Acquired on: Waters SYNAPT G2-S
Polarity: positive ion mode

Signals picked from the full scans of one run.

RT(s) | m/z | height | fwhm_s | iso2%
1288 | 369.286 | 2.3e2 | 6 | -
1288 | 551.320 | 2.3e2 | 8 | -
1289 | 860.146 | 4.5e2 | 5 | -
1289 | 876.109 | 4.0e2 | 3 | -
1289 | 550.319 | 3.3e2 | 8 | -
1289 | 270.317 | 2.4e2 | 11 | -
1289 | 444.354 | 2.3e2 | 6 | -
1289 | 873.160 | 4.5e2 | 1 | -
1289 | 768.131 | 4.4e2 | 1 | -
1289 | 621.293 | 3.5e2 | 3 | -
1289 | 860.137 | 3.1e2 | 2 | -
1289 | 662.324 | 3.6e2 | 5 | -
1289 | 544.308 | 3.6e2 | 8 | -
1289 | 880.121 | 2.5e2 | 4 | -
1289 | 894.127 | 2.4e2 | 11 | -
1289 | 746.564 | 2.3e2 | 5 | -
1289 | 588.384 | 4.3e2 | 1 | -
1289 | 855.125 | 4.1e2 | 7 | -
1289 | 637.447 | 2.7e2 | 1 | -
1289 | 625.249 | 2.4e2 | 6 | -
1289 | 873.145 | 4.5e2 | 8 | -
1289 | 381.802 | 2.8e2 | 1 | -
1290 | 702.534 | 4.0e2 | 3 | -
1290 | 869.137 | 3.1e2 | 3 | -
1290 | 410.792 | 2.8e2 | 3 | -
1290 | 571.462 | 2.4e2 | 5 | -
1290 | 490.413 | 4.1e2 | 3 | -
1290 | 425.080 | 3.7e2 | 3 | -
1291 | 373.258 | 4.3e2 | 4 | -
1291 | 860.158 | 3.5e2 | 4 | -
1291 | 317.701 | 2.8e2 | 4 | -
1291 | 545.243 | 2.6e2 | 8 | -
1292 | 588.377 | 4.0e2 | 5 | -
1293 | 329.251 | 3.5e2 | 3 | -
1293 | 464.249 | 3.2e2 | 2 | -
1293 | 500.281 | 2.6e2 | 7 | -
1293 | 268.265 | 2.4e2 | 11 | -
1293 | 139.125 | 2.3e2 | 4 | -
1293 | 374.255 | 3.5e2 | 3 | -
1293 | 874.135 | 3.2e2 | 8 | -
1293 | 475.247 | 2.4e2 | 2 | -
1293 | 810.135 | 3.8e2 | 7 | -
1293 | 551.889 | 3.6e2 | 5 | -
1293 | 452.822 | 2.9e2 | 4 | -
1293 | 889.118 | 2.8e2 | 2 | -
1293 | 544.301 | 2.8e2 | 2 | -
1293 | 372.760 | 2.7e2 | 5 | -
1293 | 894.133 | 3.9e2 | 2 | -
1293 | 508.330 | 2.3e2 | 4 | -
1294 | 910.099 | 2.9e2 | 5 | -
1294 | 523.262 | 4.6e2 | 3 | -
1294 | 614.491 | 3.4e2 | 1 | -
1294 | 372.101 | 2.3e2 | 3 | -
1294 | 428.037 | 3.1e2 | 3 | -
1294 | 329.317 | 2.8e2 | 4 | -
1294 | 934.151 | 2.5e2 | 2 | -
1294 | 261.129 | 2.5e2 | 5 | -
1294 | 279.094 | 4.6e2 | 3 | -
1294 | 634.387 | 2.7e2 | 4 | -
1295 | 488.356 | 2.8e2 | 3 | -
1295 | 408.218 | 2.5e2 | 3 | -
1295 | 158.013 | 2.3e2 | 6 | -
1295 | 466.318 | 3.9e2 | 5 | -
1295 | 474.327 | 4.0e2 | 1 | -
1295 | 445.063 | 2.6e2 | 5 | -
1295 | 353.354 | 2.6e2 | 2 | -
1295 | 367.928 | 3.3e2 | 6 | -
1295 | 614.485 | 3.2e2 | 4 | -
1295 | 911.092 | 2.4e2 | 2 | -
1295 | 658.516 | 2.3e2 | 4 | -
1295 | 475.247 | 2.4e2 | 2 | -
1296 | 620.298 | 4.5e2 | 2 | -
1296 | 434.234 | 4.2e2 | 3 | -
1296 | 337.358 | 3.4e2 | 6 | -
1296 | 254.165 | 2.9e2 | 4 | -
1296 | 517.306 | 2.3e2 | 5 | -
1296 | 913.174 | 4.4e2 | 2 | -
1296 | 230.249 | 3.4e2 | 7 | -
1296 | 528.883 | 2.7e2 | 4 | -
1296 | 317.198 | 4.3e2 | 2 | -
1296 | 564.332 | 3.3e2 | 2 | -
1296 | 281.052 | 3.2e2 | 7 | -
1296 | 702.543 | 2.8e2 | 1 | -
1296 | 388.255 | 2.6e2 | 6 | -
1296 | 452.821 | 2.5e2 | 3 | -
1296 | 435.237 | 2.4e2 | 1 | -
1296 | 451.317 | 2.3e2 | 3 | -
1296 | 840.160 | 3.1e2 | 2 | -
1296 | 336.346 | 3.1e2 | 3 | -
1296 | 438.559 | 3.1e2 | 1 | -
1296 | 286.340 | 2.8e2 | 5 | -
1296 | 769.123 | 2.4e2 | 2 | -
1296 | 530.384 | 2.9e2 | 5 | -
1297 | 824.160 | 4.3e2 | 1 | -
1297 | 258.282 | 3.9e2 | 2 | -
1297 | 488.352 | 2.8e2 | 4 | -
1297 | 659.520 | 2.3e2 | 2 | -
1297 | 407.222 | 4.5e2 | 10 | -
1297 | 410.289 | 3.8e2 | 2 | -
1297 | 329.319 | 3.6e2 | 1 | -
1297 | 890.124 | 3.4e2 | 4 | -
1297 | 889.121 | 2.9e2 | 5 | -
1297 | 810.140 | 3.6e2 | 2 | -
1298 | 860.145 | 3.8e2 | 4 | -
1298 | 591.380 | 3.3e2 | 2 | -
1298 | 304.300 | 4.1e2 | 5 | -
1298 | 874.172 | 3.0e2 | 2 | -
1298 | 837.143 | 3.3e2 | 2 | -
1299 | 503.323 | 3.2e2 | 14 | -
1299 | 395.764 | 4.6e2 | 3 | -
1299 | 281.051 | 3.9e2 | 1 | -
1299 | 825.151 | 2.9e2 | 4 | -
1299 | 519.316 | 2.9e2 | 2 | -
1300 | 349.331 | 4.6e2 | 5 | -
1300 | 452.320 | 3.7e2 | 2 | -
1300 | 332.228 | 3.2e2 | 4 | -
1300 | 410.289 | 4.5e2 | 2 | -
1300 | 407.219 | 4.3e2 | 1 | -
1300 | 874.143 | 3.9e2 | 5 | -
1300 | 526.425 | 3.6e2 | 2 | -
1300 | 913.159 | 3.2e2 | 3 | -
1300 | 544.310 | 3.1e2 | 3 | -
1300 | 855.123 | 2.6e2 | 3 | -
1300 | 891.126 | 2.3e2 | 5 | -
1300 | 526.432 | 4.4e2 | 15 | -
1300 | 854.192 | 4.0e2 | 1 | -
1300 | 530.379 | 2.9e2 | 2 | -
1300 | 410.793 | 2.8e2 | 5 | -
1301 | 614.485 | 3.6e2 | 5 | -
1301 | 551.886 | 3.4e2 | 1 | -
1301 | 500.280 | 2.7e2 | 4 | -
1301 | 301.286 | 4.5e2 | 2 | -
1301 | 854.169 | 2.7e2 | 2 | -
1301 | 769.124 | 2.3e2 | 4 | -
1301 | 658.509 | 3.5e2 | 9 | -
1301 | 367.928 | 3.5e2 | 2 | -
1301 | 889.118 | 2.6e2 | 4 | -
1301 | 503.319 | 2.4e2 | 3 | -
1301 | 858.131 | 2.3e2 | 3 | -
1301 | 810.131 | 2.5e2 | 5 | -
1301 | 854.109 | 3.6e2 | 2 | -
1301 | 873.140 | 3.5e2 | 2 | -
1302 | 702.535 | 3.3e2 | 6 | -
1302 | 519.326 | 3.1e2 | 3 | -
1302 | 444.351 | 2.9e2 | 2 | -
1302 | 589.384 | 2.7e2 | 2 | -
1302 | 425.303 | 2.6e2 | 3 | -
1302 | 898.098 | 2.3e2 | 1 | -
1302 | 408.219 | 2.5e2 | 5 | -
1303 | 549.331 | 3.0e2 | 7 | -
1303 | 329.317 | 2.8e2 | 7 | -
1303 | 336.347 | 2.7e2 | 14 | -
1303 | 260.165 | 2.5e2 | 14 | -
1304 | 450.346 | 2.3e2 | 2 | -
1304 | 645.534 | 3.7e2 | 5 | -
1304 | 373.258 | 3.1e2 | 5 | -
1304 | 891.121 | 2.8e2 | 6 | -
1304 | 147.012 | 2.5e2 | 10 | -
1304 | 544.378 | 2.4e2 | 5 | -
1304 | 433.261 | 3.2e2 | 3 | -
1304 | 485.280 | 2.9e2 | 5 | -
1304 | 852.137 | 2.6e2 | 4 | -
1304 | 528.880 | 2.6e2 | 9 | -
1306 | 444.356 | 2.5e2 | 3 | -
1306 | 395.768 | 2.3e2 | 6 | -
1306 | 544.312 | 2.7e2 | 5 | -
1306 | 882.136 | 2.6e2 | 4 | -
1306 | 466.817 | 2.4e2 | 3 | -
1306 | 281.052 | 2.8e2 | 4 | -
1306 | 912.109 | 2.8e2 | 4 | -
1306 | 444.560 | 2.8e2 | 7 | -
1306 | 451.322 | 3.1e2 | 4 | -
1307 | 530.383 | 3.1e2 | 8 | -
1307 | 310.191 | 3.0e2 | 2 | -
1307 | 529.386 | 2.8e2 | 2 | -
1307 | 129.103 | 2.6e2 | 2 | -
1308 | 871.153 | 2.8e2 | 2 | -
1308 | 356.071 | 2.5e2 | 1 | -
1308 | 896.140 | 3.0e2 | 6 | -
1308 | 894.129 | 3.0e2 | 8 | -
1308 | 396.264 | 2.4e2 | 2 | -
1308 | 435.243 | 2.5e2 | 2 | -
1308 | 619.374 | 3.0e2 | 5 | -
1308 | 136.063 | 2.5e2 | 6 | -
1308 | 372.102 | 2.8e2 | 6 | -
1308 | 482.406 | 2.6e2 | 6 | -
1308 | 418.239 | 2.4e2 | 6 | -
1309 | 450.823 | 3.9e2 | 2 | -
1309 | 584.473 | 2.5e2 | 13 | -
1310 | 544.879 | 2.3e2 | 2 | -
1310 | 268.301 | 4.6e2 | 2 | -
1310 | 140.003 | 4.2e2 | 1 | -
1310 | 353.356 | 2.8e2 | 2 | -
1310 | 517.306 | 2.8e2 | 3 | -
1310 | 258.281 | 2.5e2 | 5 | -
1310 | 912.107 | 2.5e2 | 3 | -
1311 | 614.491 | 3.0e2 | 1 | -
1311 | 871.142 | 2.6e2 | 3 | -
1311 | 329.251 | 2.3e2 | 3 | -
1312 | 852.136 | 2.4e2 | 2 | -
1312 | 855.192 | 3.2e2 | 3 | -
1312 | 591.374 | 2.3e2 | 2 | -
1313 | 466.318 | 3.3e2 | 2 | -
1313 | 294.216 | 2.5e2 | 2 | -
1313 | 562.313 | 2.3e2 | 7 | -
1314 | 388.254 | 3.7e2 | 4 | -
1314 | 261.130 | 2.3e2 | 5 | -
1314 | 395.763 | 4.5e2 | 3 | -
1314 | 645.533 | 3.9e2 | 3 | -
1314 | 908.154 | 3.4e2 | 4 | -
1314 | 466.817 | 3.1e2 | 2 | -
1314 | 540.446 | 2.8e2 | 2 | -
1314 | 332.231 | 3.3e2 | 3 | -
1314 | 335.127 | 3.0e2 | 5 | -
1315 | 372.757 | 4.3e2 | 2 | -
1315 | 158.013 | 3.1e2 | 3 | -
1315 | 374.257 | 3.1e2 | 4 | -
1315 | 910.105 | 2.4e2 | 1 | -
1315 | 503.322 | 3.3e2 | 8 | -
1315 | 59.061 | 3.6e2 | 6 | -
1315 | 588.374 | 2.6e2 | 3 | -
1315 | 559.386 | 2.3e2 | 2 | -
1315 | 875.150 | 3.5e2 | 1 | -
1315 | 149.024 | 3.3e2 | 8 | -
1315 | 634.392 | 2.4e2 | 2 | -
1316 | 870.146 | 2.7e2 | 6 | -
1316 | 261.127 | 2.4e2 | 4 | -
1316 | 490.414 | 4.3e2 | 3 | -
1316 | 478.262 | 3.9e2 | 2 | -
1316 | 658.516 | 3.1e2 | 1 | -
1316 | 286.339 | 2.8e2 | 1 | -
1316 | 372.104 | 2.4e2 | 3 | -
1316 | 434.246 | 4.0e2 | 5 | -
1316 | 426.078 | 3.1e2 | 10 | -
1316 | 890.110 | 2.7e2 | 1 | -
1316 | 892.132 | 2.7e2 | 3 | -
1316 | 254.164 | 2.6e2 | 14 | -
1316 | 296.193 | 2.4e2 | 3 | -
1316 | 258.281 | 3.3e2 | 2 | -
1316 | 854.129 | 2.5e2 | 3 | -
1317 | 466.319 | 4.2e2 | 5 | -
1317 | 912.170 | 3.9e2 | 3 | -
1317 | 451.318 | 3.7e2 | 5 | -
1317 | 207.033 | 2.8e2 | 1 | -
1317 | 544.380 | 2.4e2 | 11 | -
1317 | 860.145 | 4.5e2 | 9 | -
1317 | 294.693 | 2.4e2 | 2 | -
1317 | 434.237 | 4.3e2 | 7 | -
1317 | 368.259 | 4.5e2 | 2 | -
1317 | 851.155 | 4.3e2 | 2 | -
1317 | 658.510 | 3.0e2 | 10 | -
1317 | 268.265 | 2.4e2 | 12 | -
1317 | 260.165 | 2.4e2 | 2 | -
1318 | 824.149 | 4.6e2 | 7 | -
1318 | 382.289 | 3.9e2 | 1 | -
1318 | 551.391 | 3.8e2 | 1 | -
1318 | 634.389 | 2.6e2 | 5 | -
1318 | 876.163 | 3.4e2 | 4 | -
1318 | 451.821 | 2.4e2 | 9 | -
1318 | 450.823 | 4.4e2 | 7 | -
1318 | 837.154 | 2.9e2 | 14 | -
1318 | 896.145 | 2.5e2 | 3 | -
1318 | 912.162 | 2.9e2 | 6 | -
1318 | 854.117 | 2.3e2 | 5 | -
1318 | 840.169 | 4.6e2 | 9 | -
1318 | 896.125 | 3.3e2 | 4 | -
1318 | 374.256 | 2.5e2 | 7 | -
1319 | 455.553 | 3.6e2 | 7 | -
1319 | 286.339 | 2.8e2 | 12 | -
1319 | 136.062 | 2.4e2 | 7 | -
1321 | 526.432 | 4.4e2 | 3 | -
1321 | 910.120 | 2.3e2 | 4 | -
1322 | 301.286 | 3.2e2 | 7 | -
1322 | 388.254 | 3.2e2 | 6 | -
1322 | 478.260 | 2.7e2 | 4 | -
1322 | 526.436 | 3.3e2 | 9 | -
1322 | 924.121 | 2.5e2 | 7 | -
1323 | 528.884 | 3.1e2 | 4 | -
1323 | 504.326 | 2.3e2 | 4 | -
1324 | 570.462 | 2.7e2 | 3 | -
1324 | 373.260 | 2.3e2 | 8 | -
1324 | 452.821 | 3.2e2 | 1 | -
1324 | 488.353 | 3.1e2 | 3 | -
1324 | 230.249 | 2.5e2 | 8 | -
1325 | 462.560 | 4.7e2 | 5 | -
1325 | 428.039 | 4.5e2 | 2 | -
1325 | 367.928 | 3.2e2 | 2 | -
1325 | 540.449 | 2.9e2 | 2 | -
1325 | 352.200 | 2.4e2 | 2 | -
1325 | 551.889 | 4.2e2 | 2 | -
1325 | 317.701 | 3.2e2 | 3 | -
1325 | 374.253 | 2.3e2 | 2 | -
1326 | 619.374 | 3.0e2 | 3 | -
1326 | 910.101 | 3.0e2 | 2 | -
1326 | 254.166 | 2.6e2 | 2 | -
1326 | 355.077 | 2.3e2 | 2 | -
1326 | 892.127 | 3.3e2 | 2 | -
1326 | 149.024 | 2.5e2 | 3 | -
1326 | 768.123 | 4.6e2 | 5 | -
1326 | 454.438 | 3.7e2 | 6 | -
1326 | 912.175 | 2.6e2 | 1 | -
1326 | 824.155 | 3.7e2 | 1 | -
1326 | 281.054 | 3.0e2 | 4 | -
1326 | 353.354 | 2.9e2 | 3 | -
1326 | 530.381 | 2.8e2 | 6 | -
1326 | 528.878 | 2.4e2 | 1 | -
1326 | 451.320 | 3.6e2 | 6 | -
1326 | 294.695 | 2.7e2 | 1 | -
1326 | 478.257 | 2.4e2 | 1 | -
1327 | 337.359 | 3.7e2 | 6 | -
1327 | 434.246 | 4.5e2 | 5 | -
1327 | 615.488 | 3.5e2 | 1 | -
1327 | 444.352 | 2.9e2 | 11 | -
1327 | 563.351 | 2.4e2 | 10 | -
1327 | 418.239 | 3.5e2 | 2 | -
1327 | 260.164 | 3.0e2 | 1 | -
1327 | 425.633 | 2.7e2 | 2 | -
1327 | 564.332 | 2.6e2 | 5 | -
1327 | 221.031 | 2.4e2 | 2 | -
1327 | 881.140 | 2.4e2 | 4 | -
1327 | 428.037 | 4.4e2 | 4 | -
1327 | 395.763 | 4.0e2 | 4 | -
1327 | 614.488 | 3.5e2 | 1 | -
1327 | 634.392 | 3.1e2 | 12 | -
1327 | 435.246 | 2.5e2 | 1 | -
1327 | 930.131 | 2.9e2 | 2 | -
1327 | 591.376 | 2.4e2 | 2 | -
1328 | 875.157 | 4.7e2 | 5 | -
1328 | 909.145 | 3.1e2 | 5 | -
1328 | 332.227 | 2.9e2 | 1 | -
1328 | 423.246 | 2.7e2 | 1 | -
1328 | 371.102 | 4.4e2 | 10 | -
1328 | 373.260 | 3.8e2 | 4 | -
1328 | 294.219 | 3.4e2 | 4 | -
1328 | 551.388 | 4.5e2 | 2 | -
1328 | 544.877 | 3.7e2 | 2 | -
1328 | 589.380 | 2.3e2 | 2 | -
1328 | 485.280 | 2.3e2 | 12 | -
1328 | 508.324 | 3.0e2 | 2 | -
1328 | 890.116 | 2.3e2 | 4 | -
1329 | 526.429 | 3.8e2 | 5 | -
1329 | 912.169 | 2.6e2 | 2 | -
1329 | 909.149 | 3.5e2 | 8 | -
1329 | 503.324 | 3.2e2 | 2 | -
1329 | 474.328 | 3.1e2 | 3 | -
1329 | 910.104 | 2.9e2 | 5 | -
1329 | 526.437 | 2.7e2 | 2 | -
1329 | 352.197 | 2.5e2 | 5 | -
1329 | 434.257 | 3.5e2 | 1 | -
1329 | 628.501 | 2.5e2 | 7 | -
1330 | 551.894 | 3.7e2 | 2 | -
1330 | 889.161 | 3.1e2 | 9 | -
1330 | 408.222 | 2.9e2 | 4 | -
1330 | 528.883 | 2.6e2 | 2 | -
1330 | 474.321 | 2.5e2 | 3 | -
1330 | 258.281 | 2.5e2 | 2 | -
1330 | 379.170 | 2.3e2 | 7 | -
1330 | 507.326 | 3.8e2 | 2 | -
1330 | 317.199 | 3.8e2 | 7 | -
1330 | 450.345 | 2.3e2 | 5 | -
1330 | 490.417 | 3.1e2 | 2 | -
1330 | 382.291 | 3.1e2 | 3 | -
1330 | 875.169 | 2.7e2 | 3 | -
1330 | 355.367 | 2.3e2 | 3 | -
1330 | 836.164 | 2.3e2 | 2 | -
1330 | 551.392 | 4.4e2 | 7 | -
1330 | 645.537 | 3.4e2 | 6 | -
1330 | 517.303 | 2.8e2 | 2 | -
1330 | 499.293 | 2.5e2 | 13 | -
1331 | 514.242 | 3.2e2 | 5 | -
1331 | 488.354 | 3.7e2 | 5 | -
1331 | 851.162 | 3.6e2 | 7 | -
1331 | 500.279 | 2.3e2 | 8 | -
1332 | 268.300 | 4.7e2 | 4 | -
1332 | 528.882 | 2.4e2 | 4 | -
1332 | 410.288 | 2.8e2 | 5 | -
1332 | 268.263 | 2.5e2 | 6 | -
1332 | 466.820 | 2.4e2 | 4 | -
1334 | 912.154 | 2.9e2 | 5 | -
1334 | 479.272 | 2.4e2 | 8 | -
1335 | 337.362 | 2.3e2 | 4 | -
1335 | 810.131 | 2.3e2 | 5 | -
1335 | 895.137 | 3.0e2 | 5 | -
1335 | 158.013 | 2.4e2 | 11 | -
1335 | 839.152 | 2.4e2 | 4 | -
1336 | 851.167 | 3.3e2 | 3 | -
1336 | 499.293 | 2.8e2 | 5 | -
1336 | 281.051 | 4.1e2 | 8 | -
1336 | 256.965 | 3.2e2 | 9 | -
1336 | 372.758 | 3.1e2 | 11 | -
1336 | 408.218 | 2.8e2 | 1 | -
1336 | 337.355 | 3.3e2 | 4 | -
1336 | 507.324 | 4.1e2 | 3 | -
1336 | 544.307 | 2.8e2 | 5 | -
1336 | 260.165 | 2.6e2 | 3 | -
1336 | 374.257 | 3.3e2 | 3 | -
1336 | 488.357 | 2.3e2 | 5 | -
1337 | 337.359 | 3.1e2 | 3 | -
1337 | 467.124 | 4.5e2 | 4 | -
1337 | 490.411 | 3.4e2 | 9 | -
